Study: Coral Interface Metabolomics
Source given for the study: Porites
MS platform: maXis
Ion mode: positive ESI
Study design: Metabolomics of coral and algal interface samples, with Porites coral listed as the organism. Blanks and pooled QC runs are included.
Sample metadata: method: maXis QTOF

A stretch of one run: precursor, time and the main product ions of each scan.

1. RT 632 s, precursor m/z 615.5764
123.044 / 9
133.104 / 10
149.102 / 10
157.080 / 10
163.073 / 12
173.155 / 8
176.060 / 9
190.015 / 10
190.048 / 9
197.125 / 14
216.920 / 20
218.915 / 10
225.108 / 8
269.248 / 13
273.926 / 10
276.872 / 8
277.143 / 12
299.249 / 9
301.198 / 11
327.139 / 10
337.097 / 8
347.330 / 11
368.218 / 10
371.157 / 10
383.093 / 9
393.729 / 10
415.924 / 9
418.799 / 9
430.976 / 10
442.040 / 10
496.236 / 8
500.358 / 8
519.239 / 8
535.030 / 8
613.328 / 8
615.574 / 100

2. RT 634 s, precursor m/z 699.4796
89.064 / 5
95.044 / 4
102.072 / 6
105.062 / 3
109.071 / 4
132.988 / 3
152.150 / 3
156.996 / 3
177.125 / 3
182.082 / 4
190.021 / 3
203.109 / 3
206.895 / 4
218.919 / 5
226.947 / 5
227.201 / 4
233.069 / 4
243.210 / 4
257.207 / 3
283.845 / 3
337.106 / 4
387.069 / 4
397.177 / 3
426.216 / 3
507.419 / 4
527.416 / 4
558.477 / 4
613.448 / 28
613.512 / 4
614.441 / 12
614.491 / 4
639.368 / 4
672.384 / 4
697.540 / 6
697.873 / 4
699.479 / 100

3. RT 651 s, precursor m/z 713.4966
123.044 / 17
133.082 / 11
137.137 / 15
138.104 / 9
147.014 / 9
151.081 / 14
158.972 / 10
162.998 / 11
167.083 / 10
198.865 / 11
211.079 / 11
220.138 / 9
222.913 / 9
223.094 / 10
223.139 / 10
258.973 / 12
260.097 / 10
287.835 / 10
322.133 / 12
336.000 / 11
337.102 / 10
397.054 / 10
399.209 / 9
416.197 / 11
418.353 / 9
437.232 / 10
439.154 / 11
455.160 / 10
477.176 / 10
560.393 / 13
594.423 / 10
627.465 / 36
648.534 / 10
665.983 / 10
711.588 / 9
713.493 / 100

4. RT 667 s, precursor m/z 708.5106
104.012 / 9
142.942 / 11
177.922 / 8
196.863 / 9
213.120 / 11
218.919 / 9
223.882 / 11
232.075 / 7
249.170 / 8
283.855 / 8
293.099 / 8
317.122 / 10
325.746 / 9
349.967 / 9
352.997 / 9
367.145 / 8
402.822 / 8
422.711 / 8
439.193 / 8
479.963 / 8
495.268 / 34
496.268 / 21
500.823 / 8
539.118 / 8
542.256 / 8
551.327 / 82
552.336 / 17
607.393 / 55
608.400 / 27
608.521 / 8
609.398 / 23
610.405 / 9
663.452 / 100
664.455 / 18
665.464 / 16
667.569 / 8

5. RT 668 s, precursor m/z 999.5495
104.004 / 7
115.074 / 7
145.005 / 7
172.064 / 7
191.014 / 6
216.917 / 6
226.959 / 6
233.024 / 7
235.101 / 6
282.935 / 7
323.873 / 6
334.832 / 5
334.963 / 6
336.183 / 6
337.104 / 100
337.158 / 5
338.108 / 20
338.176 / 6
339.107 / 9
340.152 / 7
351.068 / 6
365.049 / 6
365.885 / 6
374.009 / 5
385.139 / 6
388.854 / 7
399.883 / 6
402.779 / 7
411.309 / 6
460.668 / 5
466.910 / 6
488.919 / 5
685.445 / 15
686.433 / 9
866.757 / 6
881.509 / 7

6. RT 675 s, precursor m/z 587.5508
82.947 / 14
104.012 / 9
120.990 / 13
135.004 / 10
145.145 / 15
167.028 / 9
174.063 / 10
200.955 / 11
206.896 / 11
206.927 / 10
208.893 / 19
208.951 / 11
215.087 / 15
232.222 / 10
254.731 / 12
258.019 / 12
273.948 / 10
304.671 / 10
337.104 / 10
339.110 / 12
342.137 / 11
343.038 / 10
344.214 / 14
350.118 / 15
369.195 / 9
381.142 / 9
397.132 / 9
402.869 / 9
447.191 / 10
457.235 / 11
459.325 / 10
465.222 / 9
471.567 / 10
488.170 / 9
573.940 / 11
587.549 / 100

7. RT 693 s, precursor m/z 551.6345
147.017 / 33
175.955 / 18
176.044 / 16
181.083 / 18
182.963 / 20
184.888 / 16
195.969 / 16
208.895 / 17
211.998 / 20
215.150 / 22
221.077 / 25
222.878 / 17
233.018 / 21
233.154 / 16
236.111 / 20
249.111 / 20
251.085 / 19
264.267 / 28
265.278 / 20
278.286 / 16
282.284 / 24
286.178 / 15
291.160 / 18
296.334 / 18
296.957 / 16
299.356 / 23
300.362 / 21
307.030 / 18
349.989 / 16
387.730 / 19
408.198 / 15
415.289 / 20
468.204 / 17
535.280 / 17
549.308 / 18
551.628 / 100

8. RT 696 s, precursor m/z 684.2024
107.967 / 14
139.073 / 15
149.050 / 15
162.060 / 16
163.033 / 15
213.927 / 16
216.923 / 41
221.213 / 15
223.062 / 14
225.044 / 30
226.050 / 15
227.049 / 16
239.096 / 58
240.100 / 16
267.182 / 14
285.008 / 22
293.876 / 14
299.061 / 26
303.014 / 19
341.017 / 24
355.075 / 51
357.064 / 20
359.031 / 100
360.028 / 32
361.024 / 18
383.134 / 17
418.994 / 27
420.984 / 18
429.089 / 79
430.095 / 22
431.083 / 15
444.989 / 16
495.274 / 15
496.260 / 15
552.333 / 20
623.262 / 22

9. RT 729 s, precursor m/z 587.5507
80.949 / 17
107.844 / 12
107.969 / 13
138.100 / 12
147.038 / 13
150.981 / 13
156.982 / 13
163.023 / 15
175.034 / 15
175.118 / 15
196.867 / 13
206.893 / 21
216.927 / 13
223.065 / 13
226.961 / 14
233.028 / 14
233.198 / 17
238.995 / 14
254.826 / 15
255.064 / 18
255.820 / 13
263.133 / 16
266.975 / 16
283.284 / 13
291.119 / 19
298.966 / 14
313.132 / 14
337.105 / 15
411.137 / 18
457.344 / 14
462.340 / 13
529.425 / 15
531.238 / 13
585.531 / 14
585.569 / 13
587.547 / 100

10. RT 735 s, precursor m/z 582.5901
80.946 / 12
147.018 / 13
159.966 / 13
174.936 / 14
184.897 / 12
193.995 / 13
198.862 / 16
206.897 / 14
207.200 / 16
212.006 / 13
212.994 / 14
218.922 / 20
220.149 / 14
229.945 / 12
233.036 / 14
242.923 / 13
243.936 / 11
253.098 / 12
280.090 / 13
281.295 / 24
282.281 / 100
283.283 / 35
299.304 / 37
300.310 / 11
315.015 / 14
379.189 / 12
391.099 / 13
397.217 / 13
400.165 / 13
456.190 / 13
495.321 / 11
503.307 / 12
524.931 / 12
537.528 / 25
538.526 / 12
579.480 / 13

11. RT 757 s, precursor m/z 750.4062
99.082 / 20
108.083 / 17
163.000 / 15
166.927 / 17
216.919 / 21
221.929 / 15
226.951 / 13
233.039 / 19
249.067 / 13
254.987 / 13
269.138 / 17
271.875 / 14
272.964 / 15
281.843 / 16
315.966 / 14
333.208 / 16
349.246 / 12
352.941 / 14
362.933 / 18
370.876 / 17
392.249 / 13
399.832 / 17
427.067 / 16
463.784 / 13
510.564 / 24
522.149 / 15
623.242 / 16
698.930 / 14
708.437 / 13
708.554 / 14
709.380 / 100
710.384 / 83
711.372 / 53
712.380 / 25
715.635 / 13
748.435 / 18

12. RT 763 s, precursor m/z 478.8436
96.018 / 14
107.967 / 12
158.964 / 13
159.947 / 15
182.088 / 14
196.864 / 19
202.122 / 13
205.089 / 14
206.898 / 15
210.911 / 14
216.923 / 100
218.920 / 25
219.088 / 12
219.923 / 12
222.021 / 14
226.957 / 12
227.022 / 17
228.922 / 12
231.104 / 20
256.978 / 13
258.926 / 12
259.114 / 14
290.949 / 14
306.066 / 15
309.082 / 14
313.217 / 13
315.193 / 12
330.991 / 17
335.247 / 18
337.111 / 28
345.146 / 12
364.973 / 17
387.226 / 13
441.298 / 12
476.290 / 13
477.309 / 13

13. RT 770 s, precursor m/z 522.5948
89.060 / 10
96.928 / 13
105.003 / 12
121.101 / 12
122.985 / 10
134.999 / 11
140.905 / 12
142.902 / 12
147.018 / 11
150.936 / 12
158.967 / 10
165.927 / 12
169.992 / 16
173.174 / 11
190.043 / 10
193.089 / 12
193.996 / 11
196.873 / 16
203.030 / 16
207.075 / 12
207.121 / 11
219.042 / 14
233.076 / 10
245.130 / 13
249.877 / 14
250.075 / 13
253.111 / 13
265.114 / 10
272.114 / 13
280.906 / 14
304.149 / 12
316.199 / 11
377.192 / 11
478.214 / 13
485.352 / 11
522.594 / 100

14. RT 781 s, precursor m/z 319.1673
91.060 / 12
104.012 / 8
125.092 / 11
134.022 / 8
136.091 / 8
149.093 / 8
158.960 / 13
162.111 / 12
184.103 / 10
188.073 / 9
192.088 / 12
193.090 / 14
198.087 / 13
209.131 / 7
210.078 / 7
211.096 / 10
212.107 / 12
213.115 / 38
214.120 / 9
223.098 / 10
229.090 / 11
230.081 / 13
234.133 / 9
236.113 / 12
237.113 / 9
238.119 / 19
239.117 / 11
240.114 / 13
251.133 / 10
261.118 / 10
263.110 / 8
276.149 / 9
278.148 / 19
279.147 / 8
317.147 / 9
319.170 / 100

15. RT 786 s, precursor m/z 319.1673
57.926 / 6
107.058 / 6
107.089 / 6
126.933 / 6
135.075 / 6
135.117 / 6
143.080 / 6
159.096 / 6
162.096 / 6
184.186 / 9
200.140 / 6
200.996 / 8
207.075 / 7
212.107 / 8
213.115 / 44
214.115 / 13
215.095 / 7
218.158 / 6
232.136 / 7
234.206 / 6
236.110 / 10
237.115 / 14
238.113 / 11
239.151 / 7
257.189 / 7
261.121 / 8
262.108 / 7
263.114 / 10
277.143 / 13
278.142 / 14
289.145 / 7
298.048 / 7
302.144 / 11
302.177 / 9
303.145 / 6
319.167 / 100

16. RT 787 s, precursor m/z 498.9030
90.980 / 12
107.968 / 7
115.115 / 6
158.965 / 38
159.973 / 5
170.963 / 6
173.150 / 6
180.891 / 5
203.955 / 5
215.098 / 4
216.923 / 7
218.931 / 4
224.018 / 5
226.953 / 100
236.005 / 8
250.063 / 5
253.140 / 8
292.916 / 5
296.136 / 5
302.993 / 6
327.202 / 7
363.195 / 5
365.103 / 6
371.159 / 6
375.014 / 8
379.187 / 6
399.233 / 5
402.197 / 6
411.136 / 5
415.197 / 6
421.323 / 5
430.915 / 7
456.162 / 5
459.084 / 6
459.275 / 5
497.276 / 5

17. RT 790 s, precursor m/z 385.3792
81.069 / 6
150.092 / 8
162.995 / 10
164.119 / 8
186.098 / 4
212.021 / 7
213.076 / 10
213.111 / 7
214.963 / 6
223.097 / 8
263.110 / 9
280.127 / 7
288.196 / 7
299.174 / 8
299.257 / 7
308.188 / 8
321.733 / 5
324.198 / 7
324.325 / 100
324.793 / 5
325.330 / 29
325.883 / 6
326.303 / 5
326.333 / 7
326.371 / 8
326.777 / 4
328.191 / 6
341.147 / 7
368.164 / 7
371.174 / 4
385.376 / 8

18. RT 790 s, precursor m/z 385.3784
95.087 / 10
150.109 / 12
165.075 / 9
165.108 / 9
166.098 / 11
180.111 / 10
193.119 / 11
207.135 / 5
229.021 / 11
253.133 / 7
268.138 / 11
277.134 / 8
277.886 / 6
281.169 / 10
284.147 / 9
289.100 / 5
323.343 / 7
324.329 / 100
324.810 / 5
325.327 / 15
326.332 / 21
327.168 / 10
328.183 / 11
340.325 / 13
341.187 / 9
344.142 / 5
346.199 / 7
348.132 / 9
369.162 / 12

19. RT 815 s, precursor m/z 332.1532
77.040 / 19
84.959 / 16
105.036 / 46
105.056 / 14
106.039 / 15
123.099 / 9
149.061 / 100
150.063 / 10
151.115 / 7
157.019 / 9
179.011 / 16
205.043 / 10
212.847 / 9
216.137 / 9
220.076 / 10
220.891 / 10
229.108 / 15
232.915 / 14
241.975 / 16
250.047 / 16
254.825 / 15
258.893 / 8
258.945 / 15
266.893 / 9
269.879 / 6
273.003 / 10
293.896 / 11
313.212 / 12
